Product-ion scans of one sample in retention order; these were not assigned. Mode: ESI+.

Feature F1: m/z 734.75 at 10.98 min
    477.344		284
    478.384		176
    479.443		385
    496.577		270
    615.524		202
    659.450		138
    665.268		158
    701.595		999
    702.693		331
    703.676		651

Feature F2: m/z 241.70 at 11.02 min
    153.053		302
    164.981		100
    173.105		103
    181.007		413
    197.236		144
    205.074		163
    209.092		488
    210.181		166
    223.137		999
    224.136		267

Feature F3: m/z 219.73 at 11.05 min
    89.102		295
    141.041		218
    145.013		999
    149.148		208
    151.041		687
    163.190		538
    173.124		556
    191.081		272
    201.114		596
    203.233		252

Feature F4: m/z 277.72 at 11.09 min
    151.047		46
    157.103		47
    165.094		23
    202.969		999
    219.040		53
    233.163		33
    235.241		23
    245.081		100
    259.134		110
    260.125		36

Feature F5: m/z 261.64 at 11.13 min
    107.096		200
    135.029		832
    150.016		335
    201.125		341
    203.154		718
    215.174		271
    225.164		267
    229.056		457
    243.079		999
    244.127		490

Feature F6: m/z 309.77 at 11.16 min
    165.089		108
    175.137		99
    221.177		324
    249.259		106
    262.964		161
    265.208		104
    277.146		999
    278.169		233
    291.215		483
    292.172		131

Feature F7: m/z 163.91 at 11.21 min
    88.972		194
    105.083		118
    106.982		615
    117.120		80
    119.863		141
    120.921		999
    135.112		62
    144.996		364
    146.043		83
    147.000		103

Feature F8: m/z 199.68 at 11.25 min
    69.063		110
    96.960		48
    111.005		999
    139.147		60
    153.057		146
    155.054		126
    163.116		140
    167.110		284
    181.017		482
    181.980		51

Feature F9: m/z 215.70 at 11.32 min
    84.086		175
    127.089		999
    129.160		122
    136.121		768
    141.126		313
    156.941		151
    169.036		121
    183.082		327
    197.025		455
    198.227		212

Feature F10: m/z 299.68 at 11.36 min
    135.115		370
    181.124		92
    211.014		695
    225.074		222
    239.191		69
    253.128		106
    255.208		75
    267.200		125
    271.171		999
    281.179		152

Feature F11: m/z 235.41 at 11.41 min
    105.003		182
    163.136		999
    167.018		204
    175.014		200
    177.127		135
    179.044		970
    189.224		186
    203.142		291
    207.049		237
    217.188		618

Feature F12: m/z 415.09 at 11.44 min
    170.917		69
    172.084		31
    189.041		114
    190.142		52
    301.226		538
    302.172		999
    303.212		144
    347.123		21
    396.321		61
    397.299		44

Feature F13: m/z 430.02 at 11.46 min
    165.145		620
    301.107		422
    317.134		679
    338.941		491
    340.957		999
    361.142		504
    371.320		530
    397.297		472
    411.278		919
    412.445		396

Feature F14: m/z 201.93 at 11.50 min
    108.075		243
    129.120		234
    140.952		999
    145.028		340
    159.069		699
    169.027		308
    175.118		216
    183.109		579
    184.132		293
    185.147		386

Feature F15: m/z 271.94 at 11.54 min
    135.030		999
    181.110		244
    203.007		483
    213.085		113
    214.011		284
    225.054		453
    239.167		142
    242.991		97
    253.109		282
    254.219		90

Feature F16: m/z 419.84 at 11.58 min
    126.995		226
    148.978		919
    274.820		999
    277.227		241
    293.118		400
    351.220		94
    359.217		67
    361.226		104
    387.296		180
    401.197		136

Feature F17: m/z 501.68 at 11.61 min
    330.278		406
    345.344		543
    354.129		779
    389.096		496
    433.455		392
    441.528		621
    443.278		604
    469.499		535
    482.385		623
    483.343		999

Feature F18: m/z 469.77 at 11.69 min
    171.093		111
    213.146		77
    315.171		87
    329.280		999
    357.050		71
    398.059		66
    409.227		50
    413.193		64
    436.754		85
    451.241		146

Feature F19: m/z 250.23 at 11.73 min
    189.205		265
    191.095		371
    193.089		355
    205.008		254
    206.244		262
    207.177		895
    214.073		592
    217.102		313
    231.087		999
    232.156		919

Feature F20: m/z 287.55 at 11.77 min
    150.955		999
    175.059		678
    196.986		114
    219.043		662
    225.071		98
    227.157		136
    230.027		180
    241.115		192
    255.097		218
    269.269		385

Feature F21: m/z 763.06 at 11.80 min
    491.479		201
    505.428		316
    506.466		184
    577.563		400
    621.447		274
    719.389		453
    720.372		215
    729.565		999
    730.712		318
    731.675		674

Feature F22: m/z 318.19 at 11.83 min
    167.130		188
    170.045		117
    205.117		94
    256.246		999
    257.193		88
    271.149		117
    274.104		139
    285.170		160
    299.142		379
    300.344		258

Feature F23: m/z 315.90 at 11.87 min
    134.917		405
    151.033		392
    173.094		441
    187.155		850
    203.080		999
    247.097		540
    255.323		318
    269.231		340
    283.260		504
    297.173		839

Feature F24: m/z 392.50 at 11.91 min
    149.076		999
    167.089		234
    260.197		47
    260.808		120
    278.986		406
    333.271		49
    359.340		64
    361.324		32
    373.341		38
    374.166		51

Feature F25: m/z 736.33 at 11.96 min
    453.441		196
    478.352		415
    479.390		600
    496.511		273
    497.348		179
    547.504		168
    677.368		278
    703.614		999
    704.571		252
    717.435		291

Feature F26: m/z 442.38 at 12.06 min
    170.985		99
    315.175		999
    316.304		238
    329.137		52
    399.236		944
    400.084		52
    409.296		79
    413.239		150
    423.307		63
    424.422		80

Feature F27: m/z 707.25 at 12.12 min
    453.239		407
    463.362		135
    560.687		189
    571.670		135
    579.430		999
    580.495		384
    673.531		521
    674.591		158
    675.636		222
    688.723		149

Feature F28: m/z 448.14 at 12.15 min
    141.151		501
    149.019		679
    288.866		999
    305.378		187
    307.128		405
    337.185		164
    389.261		197
    417.460		178
    430.446		196
    431.151		425

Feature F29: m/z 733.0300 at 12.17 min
    475.318		999
    489.472		509
    491.595		514
    531.283		547
    601.521		455
    671.732		679
    673.695		983
    699.617		571
    701.715		553
    713.686		617

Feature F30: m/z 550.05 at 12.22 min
    219.227		214
    237.185		297
    255.134		258
    299.361		161
    312.362		218
    313.332		999
    379.172		586
    503.559		146
    530.487		222
    531.482		165

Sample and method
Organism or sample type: Mus musculus
Instrument: LTQ FT
Sample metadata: material: limb tissue section; time: embryonic day 12.5
Study: mouse embryo tissue section nanoDESI data dependent collection
MassIVE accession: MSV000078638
